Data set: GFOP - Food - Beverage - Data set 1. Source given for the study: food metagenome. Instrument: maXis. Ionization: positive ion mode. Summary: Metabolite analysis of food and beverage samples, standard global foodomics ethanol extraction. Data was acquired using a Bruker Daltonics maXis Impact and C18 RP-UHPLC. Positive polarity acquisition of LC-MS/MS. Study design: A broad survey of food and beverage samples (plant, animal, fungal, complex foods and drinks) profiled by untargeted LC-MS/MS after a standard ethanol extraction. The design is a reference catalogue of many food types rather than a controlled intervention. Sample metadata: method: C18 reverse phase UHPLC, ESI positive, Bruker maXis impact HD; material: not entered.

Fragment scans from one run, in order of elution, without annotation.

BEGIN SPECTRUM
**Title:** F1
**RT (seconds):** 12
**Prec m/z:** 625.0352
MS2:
[477.9904, 5]
[540.0067, 13]
[558.0167, 4]
[622.0291, 100]
[623.0323, 19]
END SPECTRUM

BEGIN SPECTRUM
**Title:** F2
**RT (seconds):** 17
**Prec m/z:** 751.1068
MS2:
[84.0823, 5]
[130.0882, 100]
[131.0913, 8]
[622.0292, 70]
[623.0319, 11]
END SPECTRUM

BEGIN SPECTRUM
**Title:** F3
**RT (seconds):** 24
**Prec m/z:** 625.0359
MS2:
[477.9910, 5]
[540.0065, 12]
[558.0172, 4]
[622.0289, 100]
[623.0320, 19]
END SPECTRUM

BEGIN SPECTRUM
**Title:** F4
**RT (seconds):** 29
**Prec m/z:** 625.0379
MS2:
[477.9912, 5]
[540.0071, 12]
[558.0172, 4]
[622.0290, 100]
[623.0321, 19]
END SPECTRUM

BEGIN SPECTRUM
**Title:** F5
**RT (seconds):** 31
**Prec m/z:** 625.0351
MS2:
[477.9902, 5]
[540.0066, 13]
[558.0172, 4]
[622.0288, 100]
[623.0316, 19]
END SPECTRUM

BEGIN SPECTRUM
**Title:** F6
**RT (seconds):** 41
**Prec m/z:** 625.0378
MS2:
[477.9901, 5]
[540.0064, 12]
[558.0173, 4]
[622.0287, 100]
[623.0312, 19]
END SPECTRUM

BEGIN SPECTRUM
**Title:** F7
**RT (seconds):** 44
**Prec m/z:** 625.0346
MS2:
[477.9902, 5]
[540.0070, 12]
[558.0185, 4]
[622.0289, 100]
[623.0317, 20]
END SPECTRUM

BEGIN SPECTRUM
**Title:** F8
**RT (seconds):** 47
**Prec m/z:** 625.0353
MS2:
[477.9897, 4]
[540.0067, 12]
[558.0179, 4]
[622.0286, 100]
[623.0315, 19]
END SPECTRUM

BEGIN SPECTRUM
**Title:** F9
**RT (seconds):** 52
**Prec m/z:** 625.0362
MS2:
[477.9905, 5]
[540.0074, 12]
[558.0188, 4]
[622.0291, 100]
[623.0319, 19]
END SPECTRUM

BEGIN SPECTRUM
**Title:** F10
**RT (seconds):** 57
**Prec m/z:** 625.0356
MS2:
[477.9908, 4]
[540.0067, 12]
[558.0176, 4]
[622.0289, 100]
[623.0316, 19]
END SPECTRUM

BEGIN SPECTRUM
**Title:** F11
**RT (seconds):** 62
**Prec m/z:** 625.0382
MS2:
[477.9904, 4]
[540.0073, 12]
[558.0180, 4]
[622.0287, 100]
[623.0319, 19]
END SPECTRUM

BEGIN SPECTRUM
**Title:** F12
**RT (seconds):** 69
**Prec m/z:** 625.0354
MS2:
[477.9902, 5]
[540.0065, 12]
[558.0179, 4]
[622.0287, 100]
[623.0319, 19]
END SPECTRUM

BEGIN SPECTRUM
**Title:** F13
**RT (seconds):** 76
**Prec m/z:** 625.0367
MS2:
[477.9908, 5]
[540.0070, 11]
[558.0178, 4]
[622.0289, 100]
[623.0320, 19]
END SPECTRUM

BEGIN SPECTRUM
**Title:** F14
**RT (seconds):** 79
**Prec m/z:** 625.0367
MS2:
[477.9908, 5]
[540.0066, 12]
[558.0173, 4]
[622.0287, 100]
[623.0319, 19]
END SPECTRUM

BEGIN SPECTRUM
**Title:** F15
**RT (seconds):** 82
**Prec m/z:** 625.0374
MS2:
[477.9910, 4]
[540.0064, 12]
[558.0177, 4]
[622.0291, 100]
[623.0318, 20]
END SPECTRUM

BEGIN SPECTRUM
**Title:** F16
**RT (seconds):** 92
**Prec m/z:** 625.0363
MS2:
[477.9907, 4]
[540.0075, 12]
[558.0172, 4]
[622.0291, 100]
[623.0322, 20]
END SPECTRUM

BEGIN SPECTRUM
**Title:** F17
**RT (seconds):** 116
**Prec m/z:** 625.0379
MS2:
[477.9903, 4]
[540.0068, 12]
[558.0167, 4]
[622.0289, 100]
[623.0319, 20]
END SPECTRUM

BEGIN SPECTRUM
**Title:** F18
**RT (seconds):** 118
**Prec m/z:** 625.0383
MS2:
[393.9713, 3]
[477.9915, 5]
[540.0073, 13]
[558.0168, 4]
[622.0289, 100]
[623.0320, 19]
END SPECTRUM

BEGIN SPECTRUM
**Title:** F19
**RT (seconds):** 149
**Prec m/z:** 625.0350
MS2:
[477.9911, 4]
[540.0068, 12]
[558.0174, 4]
[622.0287, 100]
[623.0319, 19]
END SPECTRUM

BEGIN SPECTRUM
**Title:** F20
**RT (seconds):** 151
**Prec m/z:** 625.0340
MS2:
[477.9901, 5]
[540.0069, 12]
[558.0168, 4]
[622.0290, 100]
[623.0315, 19]
END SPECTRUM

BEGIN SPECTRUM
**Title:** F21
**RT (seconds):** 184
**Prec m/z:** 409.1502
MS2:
[159.0836, 5]
[176.9803, 4]
[203.0551, 18]
[409.1475, 100]
END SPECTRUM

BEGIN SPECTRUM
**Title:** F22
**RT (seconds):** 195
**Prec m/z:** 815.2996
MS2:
[367.1088, 14]
[368.1101, 3]
[411.1688, 4]
[427.1287, 100]
[428.1339, 22]
[429.1354, 5]
[433.1491, 5]
[815.3007, 4]
END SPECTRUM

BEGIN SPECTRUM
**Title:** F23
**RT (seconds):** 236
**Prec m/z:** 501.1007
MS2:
[302.0448, 5]
[317.0669, 15]
[318.0709, 3]
[324.0265, 9]
[339.0493, 100]
[340.0527, 17]
[355.0155, 9]
[373.0207, 8]
[391.0361, 10]
[409.0437, 12]
[410.0528, 4]
[501.1010, 52]
END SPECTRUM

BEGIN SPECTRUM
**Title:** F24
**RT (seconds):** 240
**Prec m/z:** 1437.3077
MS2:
[139.0411, 7]
[163.0414, 3]
[181.0515, 33]
[182.0546, 4]
[231.0309, 5]
[295.0625, 21]
[296.0666, 4]
[313.0738, 4]
[323.0578, 59]
[324.0611, 12]
[325.0666, 4]
[341.0676, 13]
[411.0739, 6]
[493.1125, 10]
[521.1075, 100]
[522.1122, 29]
[523.1150, 8]
END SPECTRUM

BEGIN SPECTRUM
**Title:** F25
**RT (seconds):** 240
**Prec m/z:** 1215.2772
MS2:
[317.0681, 100]
[318.0713, 17]
[479.1197, 32]
[480.1260, 8]
END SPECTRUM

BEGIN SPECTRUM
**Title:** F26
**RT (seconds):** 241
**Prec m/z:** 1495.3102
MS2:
[181.0503, 3]
[323.0564, 3]
[383.0736, 6]
[521.1082, 11]
[522.1124, 6]
[579.1102, 5]
[759.1513, 100]
[760.1548, 38]
[761.1546, 13]
END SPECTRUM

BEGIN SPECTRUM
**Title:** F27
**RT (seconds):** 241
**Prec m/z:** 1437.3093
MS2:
[135.0453, 4]
[139.0412, 5]
[163.0406, 3]
[181.0516, 42]
[182.0533, 3]
[231.0313, 6]
[295.0617, 21]
[296.0665, 7]
[313.0728, 4]
[323.0574, 66]
[324.0609, 10]
[325.0680, 4]
[341.0697, 12]
[365.0701, 3]
[411.0751, 8]
[493.1142, 16]
[521.1078, 100]
[522.1106, 29]
[523.1129, 9]
END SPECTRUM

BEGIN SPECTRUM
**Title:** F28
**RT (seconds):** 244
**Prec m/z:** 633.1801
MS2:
[153.0224, 1]
[163.0426, 3]
[303.0901, 1]
[305.0955, 1]
[323.0524, 1]
[325.0691, 4]
[326.0693, 1]
[331.1028, 10]
[332.1055, 2]
[337.0547, 1]
[341.0399, 1]
[345.0880, 1]
[483.1132, 6]
[487.1181, 1]
[631.1562, 2]
[633.1782, 100]
END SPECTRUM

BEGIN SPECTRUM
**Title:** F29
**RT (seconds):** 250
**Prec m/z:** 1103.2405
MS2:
[163.0415, 12]
[185.0226, 7]
[221.0438, 6]
[383.0751, 100]
[384.0786, 21]
[743.1521, 5]
END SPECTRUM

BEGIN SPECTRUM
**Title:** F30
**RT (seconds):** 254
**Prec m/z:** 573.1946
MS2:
[123.0411, 5]
[163.0402, 9]
[197.0782, 7]
[227.1340, 5]
[229.0770, 7]
[249.1152, 10]
[267.1229, 6]
[272.1175, 6]
[277.1023, 6]
[341.1472, 5]
[357.1512, 7]
[573.1945, 100]
END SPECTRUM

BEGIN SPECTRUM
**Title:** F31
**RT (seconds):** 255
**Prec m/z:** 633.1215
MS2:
[147.0473, 4]
[163.0347, 4]
[225.0226, 4]
[249.1090, 4]
[303.0547, 5]
[324.0262, 4]
[325.0334, 47]
[326.0410, 9]
[331.0868, 21]
[633.1194, 100]
END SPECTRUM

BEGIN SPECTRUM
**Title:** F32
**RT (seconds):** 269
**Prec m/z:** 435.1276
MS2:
[107.0859, 7]
[186.0688, 7]
[227.0559, 10]
[233.1212, 6]
[249.1134, 5]
[251.1287, 6]
[271.0418, 11]
[349.1254, 15]
[373.1214, 7]
[391.1363, 100]
[392.1430, 6]
[435.1259, 79]
END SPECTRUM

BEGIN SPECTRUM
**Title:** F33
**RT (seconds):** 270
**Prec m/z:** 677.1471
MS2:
[139.0474, 3]
[163.0419, 5]
[177.0530, 4]
[271.1172, 3]
[312.1550, 3]
[317.0646, 3]
[324.0250, 13]
[325.0258, 3]
[339.0506, 57]
[340.0508, 9]
[343.0116, 3]
[361.0886, 13]
[397.1948, 3]
[589.1076, 3]
[677.1469, 100]
END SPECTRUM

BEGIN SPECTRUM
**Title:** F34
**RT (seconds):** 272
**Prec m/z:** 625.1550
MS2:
[147.0459, 3]
[302.0450, 4]
[317.0676, 46]
[318.0707, 8]
[475.9951, 3]
[477.9911, 5]
[540.0066, 13]
[558.0165, 4]
[622.0288, 100]
[623.0318, 24]
END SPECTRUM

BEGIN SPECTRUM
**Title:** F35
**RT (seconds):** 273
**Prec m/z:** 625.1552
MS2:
[317.0674, 21]
[318.0711, 4]
[475.9953, 3]
[477.9904, 5]
[540.0072, 12]
[558.0173, 4]
[622.0289, 100]
[623.0322, 25]
END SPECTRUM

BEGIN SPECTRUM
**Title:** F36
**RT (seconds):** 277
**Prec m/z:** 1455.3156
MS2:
[135.0475, 3]
[139.0414, 6]
[181.0512, 41]
[182.0558, 3]
[295.0607, 20]
[296.0688, 4]
[313.0746, 7]
[323.0568, 61]
[324.0619, 12]
[325.0634, 4]
[341.0676, 15]
[411.0795, 4]
[493.1159, 16]
[494.1169, 3]
[503.0948, 3]
[521.1096, 100]
[522.1108, 33]
[523.1151, 10]
[539.1160, 8]
END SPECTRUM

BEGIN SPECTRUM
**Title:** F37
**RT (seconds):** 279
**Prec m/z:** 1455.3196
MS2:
[139.0397, 7]
[163.0423, 6]
[181.0513, 40]
[295.0638, 25]
[297.0814, 7]
[313.0723, 8]
[323.0577, 72]
[324.0587, 9]
[325.0633, 3]
[341.0667, 13]
[359.0786, 3]
[411.0734, 7]
[475.1018, 3]
[493.1103, 13]
[503.0941, 4]
[521.1085, 100]
[522.1124, 39]
[523.1154, 7]
[539.1190, 4]
END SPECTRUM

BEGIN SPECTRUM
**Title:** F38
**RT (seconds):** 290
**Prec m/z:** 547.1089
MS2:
[197.0834, 5]
[209.0797, 4]
[211.0999, 3]
[271.1173, 4]
[287.0571, 100]
[288.0646, 14]
[289.0616, 4]
[547.1026, 11]
END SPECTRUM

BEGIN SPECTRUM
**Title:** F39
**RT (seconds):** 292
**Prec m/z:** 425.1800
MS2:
[123.0454, 6]
[137.0621, 4]
[223.0945, 9]
[227.0540, 6]
[237.1046, 4]
[271.0437, 4]
[289.0546, 11]
[339.1780, 5]
[381.1901, 14]
[423.2195, 5]
[425.1780, 100]
END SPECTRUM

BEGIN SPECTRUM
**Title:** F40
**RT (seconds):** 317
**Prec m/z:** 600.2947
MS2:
[107.0866, 6]
[123.0439, 12]
[147.1196, 6]
[171.0365, 6]
[195.1023, 6]
[197.0781, 9]
[209.0799, 13]
[211.0959, 6]
[270.1042, 20]
[275.2068, 17]
[282.1570, 27]
[307.1761, 6]
[325.1650, 7]
[350.2140, 10]
[368.2304, 8]
[384.1750, 41]
[385.1834, 17]
[453.2417, 100]
[454.2436, 23]
[455.2462, 19]
[525.2641, 12]
[600.2877, 6]
END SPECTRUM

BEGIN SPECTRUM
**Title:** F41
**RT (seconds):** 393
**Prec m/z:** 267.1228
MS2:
[154.0493, 14]
[154.0791, 8]
[155.0888, 6]
[163.0538, 10]
[169.1029, 35]
[179.0888, 12]
[181.1045, 8]
[182.0747, 8]
[182.1080, 7]
[183.0808, 16]
[183.1169, 11]
[196.0908, 6]
[197.0980, 100]
[197.1323, 8]
[198.1009, 11]
[209.0964, 10]
[209.1344, 10]
[211.1145, 17]
[224.1231, 8]
[225.1281, 18]
[239.1480, 8]
[239.1794, 8]
END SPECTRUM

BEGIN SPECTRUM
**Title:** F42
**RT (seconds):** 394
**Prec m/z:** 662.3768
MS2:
[191.1088, 3]
[215.1089, 6]
[243.1402, 7]
[267.1767, 17]
[268.1804, 4]
[285.1872, 100]
[286.1907, 20]
[289.1458, 5]
[303.1977, 17]
[304.2011, 3]
[313.1822, 4]
[331.1925, 85]
[332.1959, 18]
END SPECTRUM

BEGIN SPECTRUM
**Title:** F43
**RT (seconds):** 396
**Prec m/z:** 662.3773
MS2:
[191.1090, 3]
[215.1088, 7]
[243.1402, 7]
[267.1766, 18]
[268.1799, 3]
[285.1872, 100]
[286.1907, 20]
[287.1961, 3]
[289.1455, 5]
[303.1978, 16]
[304.2007, 3]
[313.1815, 4]
[331.1924, 85]
[332.1957, 19]
END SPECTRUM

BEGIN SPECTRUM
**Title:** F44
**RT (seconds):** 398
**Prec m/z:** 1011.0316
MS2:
[353.1742, 100]
[354.1775, 17]
[371.1847, 14]
[683.3546, 7]
END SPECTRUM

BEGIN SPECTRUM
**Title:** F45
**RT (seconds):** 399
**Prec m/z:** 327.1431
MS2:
[149.0623, 10]
[157.0672, 6]
[163.0773, 7]
[165.0915, 6]
[169.0660, 8]
[169.1037, 11]
[173.0620, 24]
[183.0832, 12]
[187.0768, 9]
[191.1091, 24]
[197.0986, 20]
[203.1068, 11]
[205.1244, 15]
[211.1143, 8]
[215.1085, 100]
[217.1239, 11]
[225.1296, 31]
[229.1243, 16]
[243.1400, 23]
[245.1568, 7]
[267.1764, 43]
[285.1868, 45]
END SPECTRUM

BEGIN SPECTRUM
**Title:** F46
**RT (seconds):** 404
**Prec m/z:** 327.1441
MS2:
[149.0610, 15]
[165.0933, 7]
[169.1040, 9]
[173.0636, 17]
[175.0793, 11]
[183.0825, 8]
[187.0772, 12]
[191.1092, 24]
[197.0990, 22]
[200.0859, 7]
[203.1091, 9]
[205.1247, 22]
[215.1087, 100]
[217.1245, 12]
[225.1299, 24]
[229.1242, 14]
[242.1341, 7]
[243.1392, 16]
[267.1761, 24]
[285.1859, 49]
[296.0760, 8]
[314.0822, 7]
END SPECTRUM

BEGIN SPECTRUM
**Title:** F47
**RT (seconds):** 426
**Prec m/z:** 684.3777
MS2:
[287.2026, 5]
[309.1846, 12]
[353.1742, 4]
[355.1899, 100]
[356.1933, 16]
[373.2000, 4]
END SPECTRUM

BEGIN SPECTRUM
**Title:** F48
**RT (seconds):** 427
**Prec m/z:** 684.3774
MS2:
[287.2024, 5]
[309.1844, 12]
[353.1738, 4]
[355.1898, 100]
[356.1932, 16]
[373.2001, 4]
END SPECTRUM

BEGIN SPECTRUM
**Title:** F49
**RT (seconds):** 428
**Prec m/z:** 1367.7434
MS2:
[657.3485, 3]
[675.3562, 8]
[676.3618, 4]
[703.3515, 100]
[704.3556, 41]
[705.3568, 11]
[721.3629, 18]
[722.3654, 7]
[1035.5474, 41]
[1036.5499, 26]
[1037.5519, 10]
END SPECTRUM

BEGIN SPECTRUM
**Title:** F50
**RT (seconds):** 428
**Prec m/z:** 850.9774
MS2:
[191.1093, 21]
[205.1246, 33]
[287.2021, 100]
[288.2062, 19]
[315.1875, 8]
[338.1844, 10]
[449.2726, 19]
[449.7741, 11]
[472.2747, 44]
[472.7774, 27]
[473.2792, 9]
[495.2771, 61]
[495.7780, 41]
[496.2781, 17]
[518.2791, 47]
[518.7806, 30]
[519.2847, 15]
[675.3563, 18]
[676.3582, 8]
[703.3506, 40]
[704.3547, 20]
[721.3598, 7]
END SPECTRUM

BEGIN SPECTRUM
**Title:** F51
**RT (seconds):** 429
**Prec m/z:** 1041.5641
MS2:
[377.1716, 100]
[378.1750, 21]
[709.3672, 11]
[710.3718, 5]
END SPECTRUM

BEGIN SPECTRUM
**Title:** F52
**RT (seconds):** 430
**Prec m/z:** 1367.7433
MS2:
[675.3608, 5]
[676.3625, 4]
[703.3513, 100]
[704.3552, 42]
[705.3562, 12]
[721.3622, 18]
[722.3633, 6]
[1035.5435, 45]
[1036.5475, 30]
[1037.5566, 11]
END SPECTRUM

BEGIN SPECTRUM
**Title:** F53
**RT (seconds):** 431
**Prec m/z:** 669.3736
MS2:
[123.0435, 7]
[209.0816, 5]
[245.1517, 4]
[287.2017, 9]
[288.2056, 5]
[337.1786, 100]
[338.1826, 20]
[339.1433, 4]
[339.1898, 8]
[353.1644, 11]
[355.1884, 16]
[356.1924, 3]
[357.1517, 7]
END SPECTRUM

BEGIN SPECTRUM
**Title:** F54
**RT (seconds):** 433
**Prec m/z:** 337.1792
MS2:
[109.1049, 10]
[123.0836, 9]
[149.0604, 22]
[150.0646, 20]
[151.0682, 17]
[163.0771, 21]
[164.0803, 10]
[165.0845, 9]
[166.0953, 10]
[176.0804, 30]
[177.0865, 11]
[191.1065, 9]
[192.1124, 12]
[205.1225, 10]
[217.1245, 8]
[221.1205, 9]
[245.1573, 18]
[246.1575, 13]
[247.1619, 30]
[287.2015, 8]
[319.1671, 10]
[337.1793, 100]
END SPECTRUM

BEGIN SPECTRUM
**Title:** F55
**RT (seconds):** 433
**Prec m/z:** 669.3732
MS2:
[123.0427, 12]
[137.0588, 12]
[164.0840, 5]
[181.0836, 6]
[195.1010, 8]
[197.0817, 5]
[209.0815, 17]
[237.1128, 7]
[251.1277, 6]
[253.1071, 6]
[277.1435, 5]
[287.2046, 11]
[323.1466, 5]
[337.1794, 100]
[338.1814, 25]
[339.1425, 9]
[339.1900, 11]
[351.1800, 5]
[353.1638, 11]
[355.1894, 15]
[357.1500, 10]
[421.2281, 8]
END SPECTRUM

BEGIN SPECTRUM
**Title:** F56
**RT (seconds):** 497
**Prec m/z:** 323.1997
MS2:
[69.0731, 3]
[121.0664, 4]
[121.1037, 4]
[123.0825, 7]
[149.0618, 4]
[177.0898, 3]
[179.0715, 3]
[180.1099, 4]
[191.0705, 4]
[193.0887, 3]
[209.0797, 4]
[219.1034, 3]
[233.1167, 3]
[235.1300, 5]
[249.1100, 4]
[265.1078, 11]
[266.1116, 6]
[267.1221, 4]
[321.1686, 10]
[321.2047, 4]
[323.1997, 100]
END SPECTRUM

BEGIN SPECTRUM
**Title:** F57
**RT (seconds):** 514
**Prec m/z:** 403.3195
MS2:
[73.0679, 4]
[81.0720, 5]
[95.0871, 6]
[115.0753, 4]
[123.0441, 13]
[123.0836, 9]
[137.0629, 4]
[137.0969, 5]
[171.1394, 51]
[172.1408, 4]
[175.1174, 4]
[179.1065, 5]
[181.0841, 4]
[193.0853, 5]
[209.0809, 5]
[249.1091, 4]
[255.1216, 11]
[269.1357, 4]
[271.1129, 7]
[359.2135, 5]
[401.3033, 7]
[403.3195, 100]
END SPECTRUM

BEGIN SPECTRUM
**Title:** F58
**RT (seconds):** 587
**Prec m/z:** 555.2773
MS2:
[123.0438, 100]
[137.0594, 50]
[177.0926, 23]
[181.0875, 42]
[193.0860, 36]
[195.1003, 23]
[197.0799, 34]
[209.0794, 37]
[221.1181, 19]
[223.0972, 41]
[237.1101, 55]
[251.1261, 36]
[267.1216, 21]
[277.1436, 19]
[283.1131, 19]
[293.1403, 22]
[295.1212, 36]
[295.1521, 52]
[309.1338, 32]
[311.1474, 32]
[553.2903, 21]
[555.2816, 24]
END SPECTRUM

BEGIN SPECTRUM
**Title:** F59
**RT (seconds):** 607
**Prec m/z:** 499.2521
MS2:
[121.0645, 24]
[123.0432, 100]
[137.0592, 28]
[177.0886, 16]
[179.0694, 26]
[179.1058, 18]
[181.0845, 30]
[193.0844, 30]
[195.1015, 21]
[197.0794, 17]
[209.0799, 26]
[223.0985, 18]
[235.1319, 18]
[237.1129, 45]
[253.1052, 27]
[255.1223, 15]
[295.1150, 16]
[295.1517, 21]
[311.1478, 17]
[367.1718, 16]
[369.1911, 15]
[499.2554, 19]
END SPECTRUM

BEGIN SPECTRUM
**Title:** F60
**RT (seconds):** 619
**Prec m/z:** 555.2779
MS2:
[123.0438, 100]
[137.0602, 46]
[165.0549, 20]
[179.0707, 21]
[179.1064, 20]
[181.0842, 57]
[193.0858, 37]
[195.1021, 42]
[197.0796, 30]
[209.0805, 42]
[221.1167, 26]
[223.0970, 25]
[235.1355, 26]
[237.1102, 73]
[239.1260, 20]
[251.1271, 45]
[253.1061, 23]
[267.1240, 26]
[277.1424, 24]
[293.1390, 25]
[295.1545, 34]
[311.1510, 42]
END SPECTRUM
